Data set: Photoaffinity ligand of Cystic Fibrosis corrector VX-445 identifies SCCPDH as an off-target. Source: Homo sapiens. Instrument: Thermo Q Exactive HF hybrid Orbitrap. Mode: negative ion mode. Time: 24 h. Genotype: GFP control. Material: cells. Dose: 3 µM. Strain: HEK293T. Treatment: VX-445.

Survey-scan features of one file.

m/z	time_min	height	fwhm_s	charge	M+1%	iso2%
191.013	3.98	3.2e4	15	-	-	-
134.864	3.98	1.8e5	17	-	-	-
241.010	3.98	7.1e4	19	-	-	-
305.023	3.98	4.4e4	18	-	-	-
142.992	3.98	2.8e4	19	-	-	-
395.015	3.98	2.4e4	20	-	-	-
285.017	3.98	2.2e4	17	-	-	-
94.995	3.99	9.1e4	18	-	-	-
369.035	3.99	2.5e4	17	-	-	-
230.989	3.99	2.3e4	6	-	-	-
145.007	3.99	2.2e4	16	-	-	-
235.926	3.99	4.7e4	71	-	-	-
186.998	3.99	3.8e4	18	-	-	-
262.130	3.99	3.3e4	7	-	-	-
174.998	3.99	2.5e4	18	-	-	-
232.932	3.99	2.3e4	11	-	-	-
479.033	3.99	2.1e4	18	-	-	-
167.055	4.00	8.6e4	10	-	-	-
187.941	4.00	4.9e4	17	-	-	-
139.984	4.00	1.7e5	11	-	-	-
144.102	4.00	4.3e4	7	-	-	-
255.026	4.00	2.7e4	17	-	-	-
269.005	4.00	2.7e4	19	-	-	-
133.050	4.00	2.6e4	14	-	-	-
92.996	4.01	1.4e5	19	-	-	-
134.865	4.01	1.1e5	18	-	-	-
208.072	4.01	7.4e4	16	-	-	-
127.000	4.01	4.5e4	16	-	-	-
219.068	4.01	4.2e4	9	-	-	-
447.027	4.01	3.2e4	19	-	-	-
73.029	4.01	3.1e4	7	-	-	-
271.001	4.01	2.5e4	18	-	-	-
141.016	4.01	2.3e4	9	-	-	-
353.024	4.01	2.3e4	28	-	-	-
231.931	4.01	2.0e5	18	-	-	-
387.026	4.01	4.4e4	18	-	-	-
214.033	4.01	3.9e4	6	-	-	-
145.050	4.01	3.5e4	16	-	-	-
213.148	4.02	1.9e5	14	-	-	-
330.117	4.02	2.5e4	6	-	-	-
231.023	4.02	2.4e4	5	-	-	-
501.000	4.02	2.4e4	20	-	-	-
140.985	4.02	2.7e4	19	-	-	-
188.092	4.02	2.7e4	6	-	-	-
136.964	4.02	2.2e4	18	-	-	-
128.996	4.03	4.0e4	22	-	-	-
223.020	4.03	3.8e4	16	-	-	-
146.987	4.03	4.6e4	24	-	-	-
106.040	4.03	3.8e4	2	-	-	-
164.835	4.03	2.6e4	11	-	-	-
107.025	4.04	4.8e4	18	-	-	-
187.047	4.04	2.8e4	17	-	-	-
397.030	4.04	2.3e4	18	-	-	-
134.046	4.04	1.7e5	19	-	-	-
144.991	4.04	7.9e4	18	-	-	-
170.987	4.04	7.0e4	36	-	-	-
273.017	4.04	6.2e4	18	-	-	-
130.992	4.04	5.8e4	17	-	-	-
286.996	4.04	3.7e4	19	-	-	-
365.024	4.04	3.0e4	18	-	-	-
254.990	4.04	3.0e4	17	-	-	-
335.013	4.04	2.4e4	20	-	-	-
197.003	4.04	2.3e4	19	-	-	-
109.040	4.04	2.3e4	42	-	-	-
281.006	4.07	2.1e4	24	-	-	-
162.838	4.08	9.3e4	11	-	-	-
326.903	4.08	2.4e4	18	-	-	-
102.957	4.08	2.2e4	20	-	-	-
160.841	4.08	9.7e4	11	-	-	-
146.965	4.09	6.1e4	6	-	-	-
258.916	4.09	2.4e4	19	-	-	-
212.998	4.09	2.2e4	3	-	-	-
106.041	4.11	6.6e4	1	-	-	-
165.076	4.12	2.3e4	6	-	-	-
383.075	4.14	3.0e4	8	-	-	-
475.023	4.15	2.6e4	11	-	-	-
407.037	4.17	5.5e4	9	-	-	-
189.040	4.17	4.6e4	5	-	-	-
859.166	4.18	2.3e4	6	-	-	-
334.057	4.19	1.1e5	8	1	17	-
339.049	4.19	2.1e5	9	1	13	-
106.041	4.20	4.5e4	1	-	-	-
385.055	4.20	4.5e4	7	-	-	-
361.093	4.20	3.5e4	8	-	-	-
633.101	4.20	5.5e4	7	-	-	-
815.202	4.20	4.5e4	6	1	30	-
542.134	4.20	3.0e4	7	-	-	-
369.038	4.20	2.2e4	12	-	-	-
565.113	4.21	1.7e5	7	1	23	-
416.992	4.21	4.3e4	8	-	-	-
837.183	4.21	3.9e4	7	-	-	-
432.130	4.23	4.3e4	3	-	-	-
160.061	4.25	1.4e5	6	1	8	-
187.860	4.26	5.9e4	2	-	-	-
623.072	4.26	3.3e4	3	-	-	-
106.041	4.26	7.3e4	1	-	-	-
189.858	4.26	3.3e4	2	-	-	-
431.903	4.26	3.0e4	1	-	-	-
433.900	4.26	2.2e4	2	-	-	-
329.020	4.27	8.2e4	4	-	-	-
